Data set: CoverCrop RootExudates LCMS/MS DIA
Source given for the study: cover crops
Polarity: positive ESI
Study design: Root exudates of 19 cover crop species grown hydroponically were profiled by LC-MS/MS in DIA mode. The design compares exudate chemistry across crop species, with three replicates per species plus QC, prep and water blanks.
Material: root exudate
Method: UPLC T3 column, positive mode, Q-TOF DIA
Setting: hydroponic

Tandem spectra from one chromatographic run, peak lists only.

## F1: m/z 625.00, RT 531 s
[84.9599, 113] [91.0546, 39] [100.0759, 107] [105.0703, 45] [115.0542, 36] [128.0619, 96] [133.0653, 38] [143.0855, 109] [165.0702, 42] [185.1328, 36] [195.1181, 45] [201.0464, 112] [213.1270, 74] [250.2174, 60] [262.2169, 46] [265.1069, 45] [279.0936, 109] [301.0755, 35] [301.2159, 37] [307.1653, 39] [312.3265, 127] [319.2240, 84] [321.2391, 54] [327.1573, 339] [328.1608, 63] [328.3207, 160] [329.2080, 46] [341.2081, 255] [342.2114, 48] [343.1333, 43] [386.2306, 33] [387.2689, 57] [509.2372, 82] [511.2509, 999] [512.2545, 240] [513.2565, 45]

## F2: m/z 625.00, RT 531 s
[84.9599, 117] [91.0540, 40] [95.0861, 38] [98.9617, 36] [100.0759, 105] [105.0708, 43] [115.0543, 37] [128.0627, 88] [143.0854, 75] [165.0703, 43] [185.1322, 40] [195.1165, 35] [201.0464, 108] [213.1272, 60] [250.2169, 57] [262.2168, 42] [265.1076, 51] [279.0944, 111] [307.1662, 34] [312.3258, 158] [319.2255, 85] [321.2401, 49] [327.1568, 312] [328.1608, 57] [328.3212, 157] [329.2088, 51] [341.2080, 198] [342.2111, 37] [343.1325, 37] [387.2695, 90] [403.2455, 50] [437.2130, 56] [509.2349, 77] [511.2510, 999] [512.2540, 245] [513.2573, 48]

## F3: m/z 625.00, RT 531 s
[84.9600, 110] [91.0551, 36] [100.0758, 82] [105.0702, 33] [115.0543, 34] [128.0623, 71] [143.0847, 49] [201.0463, 97] [213.1261, 43] [250.2161, 57] [261.1853, 30] [262.2164, 36] [265.1067, 38] [279.0930, 119] [291.1583, 32] [301.0752, 39] [312.3264, 131] [313.2354, 31] [319.2241, 72] [321.2404, 43] [327.1565, 291] [328.1600, 47] [328.3205, 126] [329.2082, 41] [341.2079, 123] [343.1334, 31] [343.2242, 32] [351.1791, 29] [379.1995, 48] [387.2704, 109] [403.2447, 59] [437.2148, 70] [509.2358, 87] [511.2509, 999] [512.2538, 236] [513.2571, 49]

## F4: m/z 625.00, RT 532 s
[84.9603, 88] [91.0550, 36] [100.0760, 57] [105.0708, 33] [115.0556, 30] [128.0622, 64] [131.0857, 28] [143.0858, 51] [165.0701, 26] [201.0467, 84] [213.1280, 33] [250.2164, 40] [261.1858, 38] [262.2176, 32] [265.1075, 39] [279.0933, 101] [301.0763, 28] [312.3264, 92] [313.2352, 33] [319.2239, 67] [321.2404, 41] [327.1565, 301] [328.1591, 53] [328.3209, 63] [329.2086, 38] [341.2089, 67] [343.2232, 28] [351.1783, 26] [379.1996, 59] [387.2707, 114] [403.2453, 53] [437.2138, 106] [509.2358, 85] [511.2504, 999] [512.2543, 248] [513.2579, 44]

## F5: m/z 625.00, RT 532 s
[84.9602, 83] [91.0546, 32] [100.0756, 43] [115.0547, 33] [128.0619, 67] [131.0857, 28] [143.0857, 50] [201.0467, 70] [213.1275, 29] [250.2168, 40] [261.1862, 35] [262.2158, 27] [265.1075, 38] [279.0932, 85] [291.1581, 28] [301.0760, 27] [312.3265, 52] [313.2345, 34] [317.2102, 27] [319.2243, 53] [321.2389, 34] [327.1567, 343] [328.1600, 63] [328.3212, 38] [333.1463, 37] [341.2083, 31] [351.1813, 28] [379.1983, 47] [387.2712, 97] [403.2453, 42] [437.2144, 145] [438.2201, 32] [509.2354, 76] [511.2508, 999] [512.2546, 254] [513.2563, 47]

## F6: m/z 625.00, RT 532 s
[84.9599, 76] [91.0543, 31] [100.0759, 33] [115.0545, 34] [128.0621, 82] [131.0856, 39] [143.0856, 54] [201.0465, 66] [213.1273, 28] [226.0968, 28] [250.2163, 35] [261.1852, 26] [262.2169, 26] [265.1062, 29] [279.0934, 74] [291.1603, 35] [312.3248, 36] [313.2350, 43] [317.2089, 41] [319.2245, 54] [321.2401, 34] [327.1564, 423] [328.1603, 79] [333.1454, 63] [341.2087, 28] [343.2256, 25] [351.1802, 31] [379.1975, 36] [387.2714, 81] [403.2449, 35] [437.2142, 187] [438.2179, 42] [509.2357, 73] [511.2507, 999] [512.2548, 245] [513.2571, 44]

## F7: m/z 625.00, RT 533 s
[84.9597, 74] [91.0543, 30] [100.0759, 35] [115.0546, 50] [127.0541, 29] [128.0622, 98] [129.0683, 30] [131.0847, 36] [141.0702, 27] [143.0859, 65] [201.0465, 67] [226.0945, 32] [250.2168, 32] [262.2163, 27] [265.1078, 31] [279.0939, 72] [283.2625, 41] [291.1588, 29] [313.2342, 55] [317.2102, 48] [319.2253, 56] [321.2398, 32] [327.1563, 526] [328.1591, 85] [333.1463, 97] [351.1810, 27] [379.1974, 27] [387.2710, 61] [403.2474, 25] [437.2142, 236] [438.2184, 46] [454.2689, 26] [509.2350, 60] [511.2505, 999] [512.2542, 238] [513.2558, 36]

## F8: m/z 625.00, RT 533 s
[84.9596, 78] [91.0545, 45] [100.0764, 32] [115.0537, 56] [127.0549, 38] [128.0624, 129] [129.0692, 42] [131.0857, 45] [143.0852, 83] [155.0856, 38] [165.0698, 35] [201.0466, 83] [226.0971, 35] [231.1391, 33] [250.2173, 42] [262.2167, 35] [279.0939, 98] [283.2635, 159] [291.1603, 32] [313.2343, 74] [317.2101, 59] [319.2242, 69] [321.2404, 36] [327.1566, 693] [328.1598, 113] [333.1465, 138] [351.1833, 39] [367.1508, 42] [387.2701, 49] [437.2144, 312] [438.2187, 60] [454.2698, 46] [509.2367, 63] [511.2510, 999] [512.2548, 234] [513.2579, 49]

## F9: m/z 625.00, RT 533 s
[84.9601, 95] [91.0542, 47] [100.0760, 43] [115.0546, 85] [127.0547, 53] [128.0623, 172] [129.0695, 56] [131.0857, 51] [141.0705, 51] [143.0855, 103] [155.0852, 56] [165.0690, 52] [199.1113, 56] [201.0466, 97] [226.0952, 44] [250.2166, 56] [279.0933, 108] [283.2627, 463] [284.2660, 76] [313.2351, 107] [317.2104, 61] [319.2242, 77] [321.2394, 45] [327.1563, 865] [328.1595, 147] [333.1462, 198] [357.1635, 48] [367.1523, 79] [402.3575, 100] [437.2143, 390] [438.2178, 83] [454.2672, 79] [509.2346, 65] [511.2506, 999] [512.2548, 249] [513.2566, 39]

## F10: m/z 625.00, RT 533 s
[84.9599, 113] [91.0547, 54] [100.0761, 46] [115.0545, 95] [127.0540, 55] [128.0620, 174] [129.0696, 74] [131.0857, 46] [141.0706, 55] [143.0856, 110] [155.0852, 78] [165.0696, 87] [181.1010, 50] [199.1125, 91] [201.0463, 112] [250.2169, 51] [262.2173, 45] [279.0934, 105] [283.2631, 889] [284.2659, 166] [313.2351, 113] [317.2095, 59] [319.2247, 94] [327.1568, 966] [328.1609, 186] [333.1467, 223] [357.1661, 48] [361.1372, 67] [367.1523, 145] [402.3581, 207] [437.2144, 413] [438.2180, 80] [454.2674, 75] [509.2353, 58] [511.2510, 999] [512.2546, 226]

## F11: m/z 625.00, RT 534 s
[84.9602, 96] [91.0550, 45] [115.0543, 84] [127.0547, 49] [128.0620, 134] [129.0687, 60] [141.0699, 51] [143.0859, 86] [155.0851, 78] [165.0696, 87] [181.1009, 57] [199.1117, 103] [201.0465, 102] [250.2169, 50] [259.1330, 39] [262.2179, 42] [279.0934, 100] [283.2631, 999] [284.2668, 191] [313.2351, 90] [319.2242, 85] [321.2393, 39] [327.1570, 789] [328.1603, 152] [333.1466, 168] [361.1367, 79] [367.1526, 176] [402.3576, 230] [403.3609, 53] [437.2142, 340] [438.2183, 75] [439.2279, 48] [454.2667, 60] [509.2357, 37] [511.2511, 793] [512.2540, 189]

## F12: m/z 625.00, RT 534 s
[84.9596, 87] [115.0544, 71] [127.0555, 50] [128.0621, 111] [129.0696, 60] [143.0849, 63] [155.0854, 76] [157.1013, 35] [165.0702, 77] [166.0764, 42] [181.1009, 51] [199.1120, 95] [201.0464, 95] [250.2177, 38] [262.2158, 38] [270.3157, 93] [279.0938, 98] [283.2635, 999] [284.2662, 177] [313.2354, 77] [319.2251, 74] [321.2391, 35] [327.1569, 660] [328.1600, 115] [333.1459, 94] [361.1357, 117] [367.1520, 237] [402.3577, 226] [403.3606, 48] [437.2143, 278] [438.2175, 57] [439.2294, 44] [454.2686, 51] [511.2508, 728] [512.2543, 173] [513.2585, 38]

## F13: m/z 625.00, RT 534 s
[84.9597, 107] [91.0548, 49] [115.0538, 68] [128.0622, 105] [129.0695, 68] [143.0847, 60] [155.0848, 85] [165.0709, 91] [166.0771, 42] [181.1014, 54] [199.1122, 110] [201.0462, 122] [250.2164, 50] [270.3160, 316] [271.3191, 66] [279.0935, 125] [283.2631, 999] [284.2665, 194] [309.1829, 70] [313.2342, 76] [319.2248, 102] [327.1566, 664] [328.1602, 108] [333.1468, 75] [361.1349, 169] [367.1525, 356] [368.1563, 49] [402.3578, 230] [403.3601, 55] [437.2145, 269] [438.2196, 56] [439.2279, 68] [511.2511, 928] [512.2541, 224] [513.2593, 42] [539.1902, 41]

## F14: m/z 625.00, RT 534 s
[84.9598, 105] [115.0541, 59] [128.0624, 99] [129.0698, 54] [143.0855, 49] [155.0856, 69] [165.0703, 79] [181.0998, 47] [199.1117, 94] [201.0465, 120] [250.2170, 49] [262.2173, 44] [270.3156, 649] [271.3192, 123] [279.0934, 128] [283.2631, 750] [284.2671, 133] [309.1830, 147] [313.2355, 77] [319.2246, 89] [321.2388, 43] [327.1569, 499] [328.1608, 86] [333.1465, 43] [351.1801, 38] [361.1356, 194] [367.1521, 411] [368.1562, 54] [402.3577, 173] [431.2970, 47] [437.2148, 210] [438.2181, 39] [439.2296, 66] [511.2509, 999] [512.2547, 234] [539.1894, 57]

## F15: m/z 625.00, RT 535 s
[84.9597, 106] [91.0547, 38] [115.0546, 48] [128.0619, 60] [129.0697, 50] [155.0857, 64] [165.0708, 61] [199.1124, 68] [201.0461, 110] [250.2164, 47] [262.2166, 47] [270.3156, 999] [271.3192, 199] [279.0932, 113] [283.2633, 437] [284.2657, 74] [301.0756, 38] [309.1823, 246] [310.1850, 43] [313.2339, 85] [319.2237, 90] [321.2393, 41] [327.1572, 335] [328.1600, 60] [341.2082, 39] [361.1353, 216] [367.1523, 457] [368.1562, 64] [402.3573, 102] [431.2981, 91] [437.2148, 163] [439.2302, 82] [511.2509, 992] [512.2545, 223] [513.2578, 44] [539.1882, 66]

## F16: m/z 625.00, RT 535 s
[84.9595, 78] [100.0754, 32] [115.0527, 28] [128.0619, 36] [129.0699, 31] [155.0858, 31] [165.0701, 33] [199.1122, 28] [201.0466, 97] [250.2168, 38] [262.2173, 35] [270.3159, 999] [271.3195, 191] [279.0940, 93] [283.2631, 198] [306.2050, 35] [309.1832, 255] [310.1861, 48] [313.2347, 70] [319.2244, 77] [321.2402, 47] [327.0789, 36] [327.1576, 170] [341.2079, 34] [361.1354, 165] [367.1526, 336] [368.1566, 44] [402.3579, 49] [431.2972, 85] [437.2149, 100] [439.2299, 73] [511.2513, 714] [512.2549, 174] [513.2603, 34] [539.1892, 42] [597.2911, 34]

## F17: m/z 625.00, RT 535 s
[84.9604, 81] [91.0537, 27] [98.9619, 26] [100.0755, 27] [115.0536, 28] [128.0614, 31] [152.0618, 27] [201.0463, 82] [250.2181, 43] [262.2159, 29] [270.3156, 999] [271.3189, 202] [279.0941, 91] [283.2632, 95] [301.0745, 24] [306.2041, 32] [309.1823, 284] [310.1869, 50] [313.2348, 69] [319.2239, 71] [321.2401, 36] [327.0778, 63] [327.1573, 89] [333.2042, 24] [341.2078, 46] [361.1350, 130] [367.1522, 300] [368.1566, 41] [431.2975, 89] [432.3044, 24] [437.2146, 81] [439.2293, 64] [511.2506, 641] [512.2542, 153] [539.1901, 31] [597.2883, 37]

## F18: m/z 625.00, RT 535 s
[84.9599, 92] [91.0548, 29] [98.9625, 33] [100.0773, 41] [115.0540, 31] [128.0626, 30] [143.0852, 25] [169.1010, 26] [201.0470, 101] [250.2167, 48] [262.2177, 43] [270.3156, 999] [271.3192, 185] [279.0940, 98] [283.2634, 50] [301.0777, 28] [306.2053, 36] [309.1826, 315] [310.1859, 53] [313.2353, 72] [319.2241, 80] [321.2408, 35] [327.0785, 81] [327.1579, 44] [341.2066, 52] [361.1355, 130] [367.1520, 282] [368.1566, 41] [431.2968, 93] [437.2141, 78] [439.2294, 66] [511.2510, 659] [512.2548, 155] [513.2567, 30] [530.2346, 33] [597.2890, 53]

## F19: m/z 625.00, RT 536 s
[84.9601, 116] [91.0545, 33] [98.9622, 33] [100.0756, 43] [115.0554, 34] [128.0623, 38] [143.0862, 32] [169.1015, 32] [201.0466, 116] [214.1241, 32] [250.2172, 52] [262.2167, 45] [270.3156, 999] [271.3192, 198] [279.0937, 105] [286.3097, 44] [301.0758, 33] [306.2040, 32] [309.1826, 325] [310.1867, 55] [313.2354, 71] [319.2242, 94] [321.2409, 44] [327.0781, 116] [327.1564, 35] [341.2064, 58] [361.1357, 139] [367.1521, 278] [368.1569, 35] [431.2969, 89] [437.2156, 94] [439.2296, 80] [444.2854, 35] [511.2512, 696] [512.2538, 160] [597.2883, 78]

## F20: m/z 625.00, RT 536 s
[84.9599, 142] [91.0541, 45] [98.9620, 44] [100.0761, 60] [105.0697, 40] [115.0542, 39] [119.0855, 38] [128.0615, 43] [201.0469, 157] [210.0867, 41] [250.2163, 74] [262.2159, 57] [270.3158, 999] [271.3200, 196] [279.0938, 162] [286.3108, 95] [301.0758, 51] [309.1825, 313] [310.1862, 50] [313.2350, 83] [319.2240, 126] [321.2398, 60] [327.0781, 142] [341.2086, 80] [361.1360, 124] [367.1528, 296] [368.1562, 41] [431.2973, 89] [437.2149, 123] [439.2296, 113] [441.2278, 44] [444.2832, 40] [511.2512, 830] [512.2558, 207] [597.2874, 111] [598.2901, 40]

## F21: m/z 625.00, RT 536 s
[84.9594, 188] [91.0544, 66] [95.0858, 53] [98.9618, 57] [100.0761, 62] [105.0702, 52] [109.1012, 49] [128.0622, 67] [143.0855, 48] [201.0468, 192] [210.0869, 57] [214.1240, 49] [250.2167, 95] [262.2174, 77] [269.2071, 49] [270.3157, 957] [271.3192, 179] [279.0937, 207] [286.3102, 164] [301.0749, 58] [309.1822, 278] [313.2348, 128] [319.2253, 171] [321.2404, 94] [327.0785, 171] [341.2064, 92] [361.1359, 124] [367.1528, 282] [431.2959, 73] [437.2143, 175] [439.2295, 165] [441.2258, 89] [511.2504, 999] [512.2546, 240] [597.2869, 203] [598.2906, 52]

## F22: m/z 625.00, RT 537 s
[84.9600, 211] [91.0546, 61] [95.0859, 55] [98.9622, 60] [100.0767, 67] [128.0629, 63] [143.0858, 47] [201.0465, 197] [210.0874, 72] [250.2159, 89] [262.2173, 70] [270.3161, 688] [271.3196, 121] [279.0937, 208] [286.3116, 186] [301.0761, 62] [309.1819, 164] [313.2354, 140] [319.2250, 177] [321.2389, 83] [327.0793, 116] [333.2044, 49] [335.2195, 55] [341.2089, 78] [357.1507, 77] [361.1366, 87] [367.1537, 198] [431.2958, 61] [437.2146, 195] [439.2303, 265] [440.2375, 59] [441.2269, 122] [511.2513, 999] [512.2552, 232] [597.2876, 223] [598.2942, 61]

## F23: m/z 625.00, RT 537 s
[84.9597, 215] [91.0536, 50] [95.0860, 64] [98.9617, 59] [100.0755, 74] [105.0708, 55] [119.0866, 50] [128.0625, 67] [201.0471, 190] [210.0861, 81] [250.2157, 97] [262.2160, 69] [270.3157, 519] [271.3181, 81] [279.0927, 181] [286.3109, 172] [301.0761, 58] [309.1801, 112] [313.2341, 211] [319.2247, 186] [321.2396, 98] [327.0778, 71] [339.1924, 68] [341.2080, 80] [357.1469, 57] [361.1363, 66] [367.1529, 142] [437.2151, 211] [439.2300, 529] [440.2343, 112] [441.2257, 153] [496.3269, 52] [511.2508, 999] [512.2537, 207] [597.2870, 257] [598.2926, 77]

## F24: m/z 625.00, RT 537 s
[84.9596, 213] [91.0548, 87] [95.0858, 58] [98.9624, 69] [100.0756, 79] [105.0701, 52] [107.0868, 51] [128.0617, 49] [201.0464, 221] [210.0865, 112] [233.1543, 49] [250.2168, 108] [262.2161, 86] [270.3157, 384] [271.3189, 60] [279.0936, 217] [286.3116, 130] [301.0750, 67] [309.1798, 92] [313.2346, 259] [319.2241, 209] [321.2395, 80] [339.1893, 59] [341.2095, 66] [343.2218, 62] [357.1477, 87] [367.1541, 109] [414.2717, 62] [437.2157, 220] [439.2294, 999] [440.2338, 205] [441.2262, 174] [511.2504, 897] [512.2547, 209] [597.2866, 306] [598.2914, 75]

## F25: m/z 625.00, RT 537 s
[84.9598, 115] [91.0549, 53] [98.9616, 38] [100.0758, 37] [105.0698, 31] [109.1016, 33] [201.0465, 112] [210.0864, 63] [233.1556, 40] [250.2172, 55] [262.2157, 43] [270.3152, 155] [279.0931, 109] [286.3112, 53] [301.0753, 34] [309.1753, 43] [313.2354, 185] [319.2243, 106] [321.2410, 51] [327.1580, 31] [332.3317, 39] [333.2057, 31] [339.1929, 51] [341.2096, 35] [343.2249, 57] [357.1465, 51] [367.1531, 40] [414.2732, 41] [437.2151, 99] [439.2300, 999] [440.2326, 204] [441.2287, 102] [511.2508, 441] [512.2534, 98] [597.2885, 193] [598.2922, 56]

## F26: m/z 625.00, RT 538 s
[84.9596, 78] [91.0540, 49] [95.0853, 24] [98.9616, 23] [100.0764, 30] [105.0695, 23] [201.0461, 75] [205.1583, 22] [210.0859, 50] [233.1538, 36] [240.2687, 30] [250.2171, 29] [262.2162, 26] [270.3156, 80] [279.0941, 79] [293.1760, 34] [301.0752, 22] [309.1750, 27] [313.2353, 130] [319.2243, 72] [321.2391, 32] [327.1562, 34] [332.3305, 84] [339.1933, 40] [343.2246, 64] [357.1489, 28] [414.2722, 30] [437.2146, 63] [439.2292, 999] [440.2334, 232] [441.2290, 61] [475.3235, 41] [511.2503, 240] [512.2542, 55] [597.2866, 143] [598.2898, 37]

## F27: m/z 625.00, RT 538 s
[84.9602, 54] [91.0546, 65] [100.0767, 22] [128.0624, 21] [201.0470, 55] [205.1593, 23] [210.0864, 40] [233.1539, 39] [240.2686, 54] [250.2164, 22] [270.3161, 43] [279.0935, 54] [293.1772, 31] [313.2348, 100] [319.2237, 48] [327.1563, 44] [332.3314, 151] [333.3348, 34] [339.1934, 31] [343.2242, 87] [357.1493, 21] [414.2722, 22] [437.2157, 38] [439.2300, 999] [440.2339, 215] [441.2343, 53] [475.3241, 33] [511.2512, 147] [512.2568, 35] [597.2884, 111] [598.2916, 32]

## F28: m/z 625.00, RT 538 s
[84.9600, 45] [91.0544, 74] [128.0621, 22] [201.0464, 39] [205.1586, 25] [210.0856, 30] [233.1547, 40] [240.2684, 79] [270.3151, 29] [279.0931, 40] [293.1761, 30] [313.2348, 87] [319.2237, 36] [327.1566, 54] [332.3313, 214] [333.3341, 49] [339.1932, 32] [343.2244, 166] [344.2279, 33] [437.2142, 34] [439.2299, 999] [439.4425, 23] [440.2335, 221] [441.2339, 41] [475.3239, 30] [511.2512, 101] [512.2551, 22] [597.2878, 91] [598.2919, 26]

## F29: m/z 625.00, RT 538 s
[84.9598, 39] [91.0547, 86] [128.0616, 23] [201.0466, 39] [205.1588, 25] [210.0871, 31] [233.1545, 43] [240.2686, 95] [270.3160, 20] [279.0937, 41] [284.3305, 23] [289.1550, 21] [293.1758, 31] [313.2347, 83] [319.2241, 35] [327.1566, 69] [332.3313, 245] [333.3343, 59] [339.1938, 27] [343.2243, 298] [344.2277, 66] [437.2145, 25] [439.2296, 999] [439.4422, 26] [440.2337, 222] [441.2350, 36] [475.3239, 25] [511.2509, 77] [597.2872, 87] [598.2908, 26]

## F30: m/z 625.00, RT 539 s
[84.9598, 40] [91.0546, 85] [128.0619, 30] [143.0856, 23] [147.1170, 23] [201.0465, 37] [205.1592, 26] [210.0863, 29] [233.1533, 42] [240.2686, 105] [279.0934, 38] [284.3308, 50] [289.1553, 22] [293.1750, 29] [313.2351, 78] [319.2248, 35] [327.1567, 86] [332.3311, 255] [333.3347, 58] [339.1936, 22] [343.2241, 545] [344.2274, 112] [437.2138, 25] [439.2296, 999] [439.4420, 26] [440.2337, 220] [441.2355, 36] [475.3236, 23] [511.2508, 61] [597.2882, 85] [598.2902, 22]

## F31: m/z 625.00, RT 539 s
[58.0652, 46] [81.0706, 29] [84.9596, 116] [91.0545, 150] [95.0859, 24] [98.9619, 22] [98.9834, 24] [100.0761, 29] [107.0856, 30] [109.1013, 26] [121.1014, 22] [128.0617, 42] [143.0856, 26] [147.1165, 25] [201.0469, 40] [210.0867, 29] [214.2169, 26] [233.1532, 36] [240.2697, 98] [279.0935, 41] [284.3325, 95] [289.1550, 27] [293.1768, 27] [313.2352, 83] [319.2251, 40] [327.1576, 111] [332.3320, 271] [333.3358, 59] [343.2249, 992] [344.2284, 206] [345.2330, 25] [439.2310, 999] [440.2348, 210] [441.2376, 36] [511.2533, 61] [597.2886, 81]

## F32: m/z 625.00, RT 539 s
[84.9599, 29] [91.0545, 54] [128.0617, 24] [143.0852, 20] [201.0465, 34] [210.0869, 22] [214.2167, 21] [233.1553, 30] [240.2688, 50] [279.0935, 34] [284.3311, 99] [313.2348, 52] [319.2249, 29] [327.1564, 77] [332.3313, 134] [333.3349, 31] [343.2241, 999] [343.4118, 29] [344.2278, 215] [345.2306, 27] [439.2297, 657] [440.2336, 147] [441.2356, 26] [511.2517, 48] [597.2877, 62]

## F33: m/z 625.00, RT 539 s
[84.9599, 24] [91.0543, 35] [128.0620, 21] [201.0461, 22] [240.2690, 28] [279.0932, 25] [284.3307, 86] [313.2342, 39] [319.2248, 22] [327.1563, 60] [332.3315, 70] [343.2241, 999] [343.4118, 33] [344.2280, 208] [345.2320, 23] [439.2298, 474] [440.2337, 101] [511.2504, 40] [597.2877, 50]

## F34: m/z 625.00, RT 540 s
[84.9598, 24] [91.0543, 24] [201.0464, 24] [279.0934, 22] [284.3315, 83] [313.2349, 35] [319.2244, 24] [327.1562, 53] [332.3305, 39] [343.2239, 999] [343.4117, 34] [344.2274, 211] [345.2316, 23] [439.2295, 381] [440.2331, 79] [511.2505, 34] [597.2870, 42]

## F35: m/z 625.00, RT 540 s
[84.9602, 27] [91.0546, 21] [128.0618, 21] [201.0463, 24] [279.0943, 26] [284.3318, 73] [313.2344, 32] [319.2245, 25] [327.1562, 53] [332.3317, 24] [343.2242, 999] [343.4119, 33] [344.2276, 208] [345.2322, 25] [439.2301, 366] [440.2336, 78] [484.2098, 20] [511.2519, 32] [597.2872, 39]

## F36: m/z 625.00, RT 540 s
[84.9599, 32] [91.0546, 22] [98.9843, 28] [128.0629, 27] [201.0468, 35] [279.0935, 33] [284.3313, 76] [289.1540, 21] [313.2340, 43] [319.2245, 31] [327.1568, 84] [343.2241, 999] [343.4119, 28] [344.2279, 209] [345.2319, 27] [437.2153, 23] [439.2300, 428] [440.2337, 94] [484.2090, 48] [511.2512, 37] [597.2877, 43]

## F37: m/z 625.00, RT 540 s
[80.9735, 22] [84.9600, 42] [91.0550, 29] [98.9838, 99] [107.0860, 21] [128.0621, 40] [143.0851, 28] [201.0471, 47] [233.1552, 24] [279.0933, 47] [284.3314, 77] [289.1541, 71] [313.2353, 61] [319.2249, 48] [327.1571, 150] [328.1607, 27] [343.2244, 999] [343.4122, 21] [344.2278, 206] [345.2338, 25] [357.1487, 24] [437.2158, 30] [439.2301, 575] [440.2334, 119] [484.2098, 93] [485.2133, 24] [511.2514, 39] [519.3500, 25] [529.2419, 24] [597.2877, 46]

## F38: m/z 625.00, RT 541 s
[80.9737, 77] [84.9599, 67] [91.0547, 35] [98.9843, 338] [100.0760, 28] [117.0917, 28] [128.0619, 73] [143.0858, 52] [201.0461, 68] [233.1544, 34] [279.0931, 70] [283.2649, 31] [284.3315, 85] [289.1543, 260] [290.1569, 28] [296.2964, 32] [313.2353, 100] [319.2245, 80] [327.1568, 312] [328.1602, 55] [343.2242, 999] [344.2274, 201] [357.1478, 34] [437.2140, 45] [439.2299, 910] [440.2334, 185] [441.2358, 34] [454.2924, 55] [484.2090, 198] [485.2128, 51] [500.1831, 30] [511.2522, 60] [519.3504, 44] [529.2403, 53] [597.2881, 50] [605.3870, 31]

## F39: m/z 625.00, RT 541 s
[80.9738, 149] [84.9600, 77] [98.9844, 686] [117.0906, 36] [128.0616, 76] [143.0854, 61] [175.1339, 40] [201.0469, 77] [233.1537, 35] [250.2166, 38] [279.0932, 87] [284.3307, 74] [289.1542, 555] [290.1581, 64] [296.2960, 67] [313.2351, 115] [319.2245, 99] [327.1568, 439] [328.1594, 72] [343.2239, 654] [344.2271, 133] [357.1461, 39] [437.2143, 51] [439.2299, 999] [440.2329, 217] [441.2375, 35] [454.2926, 146] [455.2944, 36] [484.2091, 254] [485.2117, 60] [500.1853, 43] [511.2508, 56] [519.3495, 46] [529.2413, 68] [597.2874, 45] [605.3861, 39]

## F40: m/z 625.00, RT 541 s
[80.9739, 223] [84.9598, 88] [98.9842, 999] [117.0908, 36] [128.0619, 86] [136.9310, 39] [143.0852, 55] [201.0470, 69] [233.0910, 39] [233.1546, 34] [279.0933, 78] [283.2635, 46] [284.3319, 49] [289.1540, 863] [290.1573, 106] [296.2948, 109] [313.2346, 93] [319.2237, 84] [327.1565, 421] [328.1599, 75] [343.2240, 363] [344.2269, 64] [357.1471, 41] [432.3099, 39] [437.2151, 44] [439.2295, 904] [440.2329, 190] [441.2378, 34] [454.2921, 226] [455.2957, 65] [484.2089, 214] [485.2122, 48] [500.1839, 36] [511.2516, 42] [529.2388, 62] [605.3862, 41]
